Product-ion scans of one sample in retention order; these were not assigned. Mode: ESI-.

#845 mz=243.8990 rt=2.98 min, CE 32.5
(61.9868 100.00)|(71.0180 1.81)|(92.1018 5.26)|(100.9316 2.01)|(115.9192 2.01)|(151.9118 2.10)|(157.8178 1.87)|(197.9057 33.84)|
(243.8988 14.93)

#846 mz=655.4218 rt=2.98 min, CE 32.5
(59.0124 78.42)|(83.0235 14.70)|(92.0994 20.04)|(149.9511 12.26)|(150.9559 12.73)|(277.1798 100.00)|(347.2219 37.28)|(437.2541 61.47)|
(476.2246 13.77)|(655.4227 27.51)

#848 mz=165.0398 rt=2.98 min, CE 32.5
(74.9892 7.07)|(91.0206 4.28)|(93.0000 3.45)|(121.0280 2.19)|(138.0538 1.62)|(144.1469 1.32)|(149.0084 100.00)|(156.1141 1.49)|
(165.0400 21.63)

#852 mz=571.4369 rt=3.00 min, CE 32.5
(125.0961 73.14)|(187.0969 100.00)|(301.0969 17.69)|(553.2250 14.88)

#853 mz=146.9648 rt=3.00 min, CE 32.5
(61.9869 100.00)

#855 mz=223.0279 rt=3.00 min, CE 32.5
(59.0123 4.87)|(61.9868 5.54)|(74.9893 4.32)|(92.1016 3.88)|(138.9022 3.17)|(155.1577 3.58)|(198.7630 3.73)|(223.0280 100.00)

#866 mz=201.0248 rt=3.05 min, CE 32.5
(59.0123 100.00)|(92.0985 8.23)|(99.9244 8.95)|(139.1122 3.19)|(157.0344 8.62)|(159.0143 4.21)|(201.0241 13.90)

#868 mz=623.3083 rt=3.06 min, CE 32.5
(92.1025 68.60)|(123.1101 18.01)|(197.0042 22.62)|(233.1428 18.70)|(507.4242 20.46)|(623.3137 100.00)

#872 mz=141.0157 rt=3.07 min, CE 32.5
(59.0123 100.00)

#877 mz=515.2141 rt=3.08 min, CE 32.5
(51.9160 4.23)|(52.9856 4.29)|(63.0097 4.66)|(92.1029 17.37)|(170.1971 5.42)|(225.9960 5.21)|(237.1102 5.62)|(369.8194 5.52)|
(445.1342 25.98)|(499.1823 7.56)|(515.2141 100.00)

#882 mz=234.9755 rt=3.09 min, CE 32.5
(52.0711 1.69)|(59.0123 100.00)|(77.8872 2.07)|(92.1004 10.06)|(141.8988 2.66)|(148.9381 4.25)|(166.1343 2.31)|(190.9843 2.22)|
(207.9517 8.24)|(234.9752 3.13)

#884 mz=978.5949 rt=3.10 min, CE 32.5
(92.1013 100.00)|(292.9078 22.78)|(324.7321 25.07)|(487.7339 21.80)|(511.3167 21.69)

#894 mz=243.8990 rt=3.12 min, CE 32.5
(61.9868 100.00)|(115.9196 9.05)|(197.9055 29.37)|(243.8992 10.94)

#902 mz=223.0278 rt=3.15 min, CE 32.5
(59.0123 5.03)|(64.0110 3.13)|(80.0495 4.43)|(82.0662 3.28)|(90.0372 3.57)|(92.0992 8.86)|(223.0277 100.00)

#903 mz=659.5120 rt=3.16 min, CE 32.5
(73.8762 12.83)|(78.9575 100.00)|(92.0991 35.64)|(168.0426 83.74)|(173.2213 13.72)|(659.5140 43.77)

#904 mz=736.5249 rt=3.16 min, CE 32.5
(61.9347 6.57)|(61.9869 100.00)|(78.9574 11.33)|(110.0124 7.00)|(165.8520 7.48)|(168.0420 13.65)|(283.0252 12.61)

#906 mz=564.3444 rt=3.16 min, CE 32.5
(92.0993 13.10)|(404.3026 12.33)|(564.3450 100.00)

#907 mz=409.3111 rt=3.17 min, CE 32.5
(63.0144 3.86)|(92.1000 18.81)|(92.1050 4.53)|(409.3108 100.00)

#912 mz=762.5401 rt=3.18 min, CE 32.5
(58.0037 3.79)|(59.0449 3.82)|(61.9868 100.00)|(78.9576 18.71)|(92.0985 12.96)|(92.1038 9.05)|(168.0423 12.16)|(171.8427 4.81)|
(282.9282 4.83)|(685.5264 8.56)

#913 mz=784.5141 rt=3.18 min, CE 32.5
(78.9576 48.02)|(92.1017 67.19)|(116.8952 19.87)|(133.8247 19.92)|(152.9943 49.12)|(210.2463 18.79)|(283.2646 100.00)|(344.0173 22.60)

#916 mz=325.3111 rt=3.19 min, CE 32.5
(106.8651 10.13)|(164.9840 10.99)|(315.0629 11.19)|(325.3119 100.00)

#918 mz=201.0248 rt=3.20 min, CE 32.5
(59.0123 100.00)|(92.1014 7.01)|(99.9243 2.74)|(119.0790 1.90)|(125.0962 2.94)|(157.0346 7.66)|(201.0250 13.72)

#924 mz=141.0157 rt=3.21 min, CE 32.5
(59.0123 100.00)|(92.1001 2.61)

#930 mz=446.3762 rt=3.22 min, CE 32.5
(56.0630 11.15)|(116.0236 13.37)|(121.9949 11.68)|(163.0752 26.54)|(177.0909 13.87)|(227.0228 12.88)|(446.3768 100.00)

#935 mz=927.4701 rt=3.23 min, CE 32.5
(78.9575 89.31)|(110.8652 74.66)|(156.0025 74.07)|(192.1482 70.46)|(692.4814 100.00)|(758.4823 82.37)

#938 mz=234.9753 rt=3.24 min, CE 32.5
(59.0124 100.00)|(65.0454 1.15)|(92.1026 1.27)|(101.1024 1.37)|(131.9712 2.37)|(137.0584 1.65)|(148.9380 3.96)|(181.8956 1.45)|
(207.9513 6.17)|(215.9219 1.42)

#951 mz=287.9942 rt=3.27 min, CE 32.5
(59.0123 100.00)|(92.1012 26.22)|(143.9503 7.63)|(176.9539 6.71)|(203.9728 11.91)|(218.0300 9.69)|(224.1992 7.21)

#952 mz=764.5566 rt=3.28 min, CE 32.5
(59.0124 1.91)|(61.9869 100.00)|(78.9576 14.95)|(92.0988 4.78)|(168.0423 11.05)|(219.9897 1.62)|(227.2012 11.02)|(255.2320 7.61)|
(372.9300 1.54)|(652.8615 2.18)|(687.5463 3.52)|(690.5524 5.74)

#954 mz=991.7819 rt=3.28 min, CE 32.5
(77.0185 75.83)|(230.1111 73.14)|(562.4247 98.97)|(594.1426 79.44)|(947.1959 100.00)

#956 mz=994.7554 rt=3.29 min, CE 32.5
(92.0994 100.00)|(282.7405 24.68)|(477.9565 32.15)|(590.9712 30.15)|(633.3184 35.47)|(712.1606 30.40)

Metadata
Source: Homo sapiens
Instrument: Thermo Q Exactive Orbitrap
Study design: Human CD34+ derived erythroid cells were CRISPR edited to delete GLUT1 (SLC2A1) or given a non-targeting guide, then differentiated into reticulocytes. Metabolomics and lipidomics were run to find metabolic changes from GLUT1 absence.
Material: cultured CD34+-derived reticulocytes
Method: lipidomics, negative mode
Extract: MeOH:MeCN:H2O (5:3:2)
Project: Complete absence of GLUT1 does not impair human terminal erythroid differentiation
